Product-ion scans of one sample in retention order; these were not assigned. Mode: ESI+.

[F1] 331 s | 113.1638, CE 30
Dominant [50-100%]	70.0652,96.0808

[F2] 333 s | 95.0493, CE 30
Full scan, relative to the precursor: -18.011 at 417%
Dominant [50-100%]	95.0495
Major [15-50%]	67.0544

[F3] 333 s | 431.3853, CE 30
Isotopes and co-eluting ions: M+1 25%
Dominant [50-100%]	118.8817,147.8285,247.1364,412.4215

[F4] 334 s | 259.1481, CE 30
Dominant [50-100%]	124.0319,131.1625,142.1666,246.7598,254.1986

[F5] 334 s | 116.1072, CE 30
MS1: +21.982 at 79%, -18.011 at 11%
Dominant [50-100%]	116.1073
Major [15-50%]	74.0966,98.0965

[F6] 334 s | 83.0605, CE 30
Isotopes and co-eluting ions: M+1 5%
Dominant [50-100%]	83.0605
Trace [0-4%]	56.0499

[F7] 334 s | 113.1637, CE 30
Dominant [50-100%]	70.0653,96.0809
Minor [4-15%]	54.0228

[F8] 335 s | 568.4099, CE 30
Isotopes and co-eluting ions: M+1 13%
Dominant [50-100%]	104.1073,184.0738,510.3578
Minor [4-15%]	145.1420,198.9296,410.1172,492.3478

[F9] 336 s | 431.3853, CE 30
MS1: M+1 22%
Dominant [50-100%]	81.0701,81.4921,123.1732,153.5605,171.6717,427.5575

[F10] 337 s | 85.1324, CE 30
Dominant [50-100%]	68.1297
Major [15-50%]	66.1156,85.1324

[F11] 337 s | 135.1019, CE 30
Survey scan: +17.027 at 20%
Dominant [50-100%]	56.1797

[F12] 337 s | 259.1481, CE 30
Dominant [50-100%]	197.0138,197.0344
Major [15-50%]	104.0357

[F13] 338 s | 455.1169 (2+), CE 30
Dominant [50-100%]	455.1169
Trace [0-4%]	70.9534,79.3843,95.3206,101.1306,166.7382,215.6263,293.0651,387.1827,599.2939,638.2481

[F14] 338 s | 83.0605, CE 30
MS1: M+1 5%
Dominant [50-100%]	83.0605
Trace [0-4%]	56.0499

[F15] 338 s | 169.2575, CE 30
Dominant [50-100%]	85.1324

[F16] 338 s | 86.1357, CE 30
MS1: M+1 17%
Dominant [50-100%]	69.1330
Major [15-50%]	67.1190,86.1356
Minor [4-15%]	67.1129,69.1268

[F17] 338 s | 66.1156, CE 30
Dominant [50-100%]	66.1156
Trace [0-4%]	54.9292,62.0875

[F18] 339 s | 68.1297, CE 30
Dominant [50-100%]	66.1156

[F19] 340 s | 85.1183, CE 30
Dominant [50-100%]	85.1202
Major [15-50%]	51.0289,60.0718,77.0164

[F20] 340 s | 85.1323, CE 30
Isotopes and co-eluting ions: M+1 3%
Dominant [50-100%]	68.1297
Major [15-50%]	66.1156,85.1324

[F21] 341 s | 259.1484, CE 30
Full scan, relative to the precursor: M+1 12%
Dominant [50-100%]	199.6004,211.3350
Major [15-50%]	69.4928,70.1146,109.5782

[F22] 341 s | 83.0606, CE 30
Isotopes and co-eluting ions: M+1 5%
Dominant [50-100%]	83.0605
Trace [0-4%]	56.0498

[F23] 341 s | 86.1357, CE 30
Dominant [50-100%]	64.8879,76.9231

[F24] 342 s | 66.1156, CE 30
Dominant [50-100%]	66.1156
Trace [0-4%]	62.0875

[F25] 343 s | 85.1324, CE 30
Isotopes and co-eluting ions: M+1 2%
Dominant [50-100%]	68.1297
Major [15-50%]	66.1156,85.1324

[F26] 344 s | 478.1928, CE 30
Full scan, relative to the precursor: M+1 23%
Dominant [50-100%]	235.0602,478.1917
Major [15-50%]	81.0334,109.0285
Minor [4-15%]	105.8890

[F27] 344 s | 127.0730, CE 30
Dominant [50-100%]	127.0730
Major [15-50%]	85.0510
Trace [0-4%]	53.8536,67.6516,78.4026,101.6102,104.8692,120.4846

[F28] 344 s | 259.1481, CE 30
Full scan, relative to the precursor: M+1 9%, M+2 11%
Dominant [50-100%]	197.0009
Major [15-50%]	60.9455,197.0191

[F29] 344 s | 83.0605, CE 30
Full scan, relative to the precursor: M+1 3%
Dominant [50-100%]	83.0605
Trace [0-4%]	56.0499

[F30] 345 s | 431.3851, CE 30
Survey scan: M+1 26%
Dominant [50-100%]	196.8827,304.1877
Major [15-50%]	60.9722,86.0967,93.0536,187.0876,272.1749,367.3371

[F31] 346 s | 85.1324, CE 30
Dominant [50-100%]	68.1297
Major [15-50%]	66.1156,85.1324

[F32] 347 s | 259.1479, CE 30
Dominant [50-100%]	80.9480,131.8790,200.4095,227.5632

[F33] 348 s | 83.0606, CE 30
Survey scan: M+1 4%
Dominant [50-100%]	83.0605
Trace [0-4%]	56.0499

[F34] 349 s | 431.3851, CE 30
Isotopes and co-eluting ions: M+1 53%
Dominant [50-100%]	63.1144,190.2707,208.5705,271.0847,338.1111

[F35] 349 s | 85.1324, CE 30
Dominant [50-100%]	68.1297
Major [15-50%]	66.1156,85.1323

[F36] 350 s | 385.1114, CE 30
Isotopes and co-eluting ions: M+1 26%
Dominant [50-100%]	223.0581,385.1111

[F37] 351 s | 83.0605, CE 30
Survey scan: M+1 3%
Dominant [50-100%]	83.0605
Trace [0-4%]	56.0499

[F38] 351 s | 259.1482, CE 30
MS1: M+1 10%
Dominant [50-100%]	127.0616
Major [15-50%]	56.9370,110.0353,128.0456

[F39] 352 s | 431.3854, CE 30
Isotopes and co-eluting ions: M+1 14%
Dominant [50-100%]	198.1278
Major [15-50%]	54.7325,65.9117,94.7901,95.0857,165.2595

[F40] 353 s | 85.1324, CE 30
Dominant [50-100%]	68.1297
Major [15-50%]	66.1156,85.1324

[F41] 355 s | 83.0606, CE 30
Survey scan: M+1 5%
Dominant [50-100%]	83.0605
Trace [0-4%]	56.0498

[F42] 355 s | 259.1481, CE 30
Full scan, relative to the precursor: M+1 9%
Dominant [50-100%]	129.9709,200.3936
Major [15-50%]	51.8252,60.2079,78.0363,110.2947

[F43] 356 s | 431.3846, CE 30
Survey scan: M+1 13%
Dominant [50-100%]	86.0966,165.9118,223.7223,235.8722,288.3796,311.5934

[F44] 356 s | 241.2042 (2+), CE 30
Dominant [50-100%]	58.0655,241.2041,342.2648
Major [15-50%]	123.1171
Minor [4-15%]	81.0700,84.0809,140.1435,343.2678

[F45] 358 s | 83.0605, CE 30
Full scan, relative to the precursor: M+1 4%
Dominant [50-100%]	83.0605
Trace [0-4%]	56.0499

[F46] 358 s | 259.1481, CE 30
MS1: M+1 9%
Dominant [50-100%]	74.9732,85.0398,138.9967,152.0892

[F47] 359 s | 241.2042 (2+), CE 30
Dominant [50-100%]	58.0655,241.2043,342.2646
Major [15-50%]	123.1171
Minor [4-15%]	81.0702,84.0809,140.1435,343.2682

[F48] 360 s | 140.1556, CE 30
Dominant [50-100%]	140.1555
Major [15-50%]	96.1292
Minor [4-15%]	116.9721
Trace [0-4%]	95.0494,125.9671,133.9543

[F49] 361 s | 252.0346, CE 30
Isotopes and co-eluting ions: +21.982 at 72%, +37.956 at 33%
Dominant [50-100%]	235.0081
Minor [4-15%]	58.9106

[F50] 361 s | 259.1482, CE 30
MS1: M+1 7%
Dominant [50-100%]	197.1922
Major [15-50%]	54.3508,59.4941,64.6684,74.7358,100.2024,238.1218

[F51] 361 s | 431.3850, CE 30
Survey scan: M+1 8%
Dominant [50-100%]	59.9287,73.9075,128.8282,186.9941,238.7336,270.7738,343.8120

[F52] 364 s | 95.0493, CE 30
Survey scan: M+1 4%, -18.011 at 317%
Dominant [50-100%]	95.0497
Minor [4-15%]	67.0546

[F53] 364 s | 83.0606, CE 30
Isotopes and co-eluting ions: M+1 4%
Dominant [50-100%]	83.0606
Trace [0-4%]	56.0499

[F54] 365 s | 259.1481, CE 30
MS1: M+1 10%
Dominant [50-100%]	79.9220,85.9030,124.0523,199.8117

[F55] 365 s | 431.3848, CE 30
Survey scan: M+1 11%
Dominant [50-100%]	318.1502
Major [15-50%]	57.0710,92.9231,317.1465

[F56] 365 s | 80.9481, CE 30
Dominant [50-100%]	54.0343,80.9479
Major [15-50%]	66.0748,79.0536

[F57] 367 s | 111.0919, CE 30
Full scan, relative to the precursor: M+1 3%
Dominant [50-100%]	111.0919
Major [15-50%]	70.0653

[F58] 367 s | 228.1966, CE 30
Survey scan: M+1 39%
Dominant [50-100%]	95.0856,109.1017,141.0007,175.1487
Major [15-50%]	67.0545,81.0698,83.0858,97.1012,133.1012,170.0274
Minor [4-15%]	55.0546,57.0701,69.0698,97.0648,119.0866,123.1168,134.1334,172.0433,193.1597

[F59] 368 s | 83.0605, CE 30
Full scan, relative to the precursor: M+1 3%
Dominant [50-100%]	83.0606
Trace [0-4%]	56.0499

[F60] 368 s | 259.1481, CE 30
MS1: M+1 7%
Dominant [50-100%]	53.1196,83.2297,131.1139,200.6821,251.2990
Major [15-50%]	63.7556,117.2507

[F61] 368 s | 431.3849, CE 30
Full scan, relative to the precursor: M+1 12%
Dominant [50-100%]	51.9866,228.1986,309.0553

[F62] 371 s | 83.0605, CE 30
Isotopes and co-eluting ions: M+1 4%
Dominant [50-100%]	83.0605
Trace [0-4%]	56.0499

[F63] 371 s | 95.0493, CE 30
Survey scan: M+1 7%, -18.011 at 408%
Dominant [50-100%]	95.0493
Major [15-50%]	67.0545

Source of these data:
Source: Homo sapiens
MS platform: Thermo Q Exactive Plus Orbitrap
Study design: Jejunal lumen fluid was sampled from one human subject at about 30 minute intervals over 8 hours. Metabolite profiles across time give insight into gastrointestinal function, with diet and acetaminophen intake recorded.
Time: time point 1
Material: jejunum lumen supernatant
Method: HILIC, positive mode
Sample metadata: factor: Time point 1
Dataset: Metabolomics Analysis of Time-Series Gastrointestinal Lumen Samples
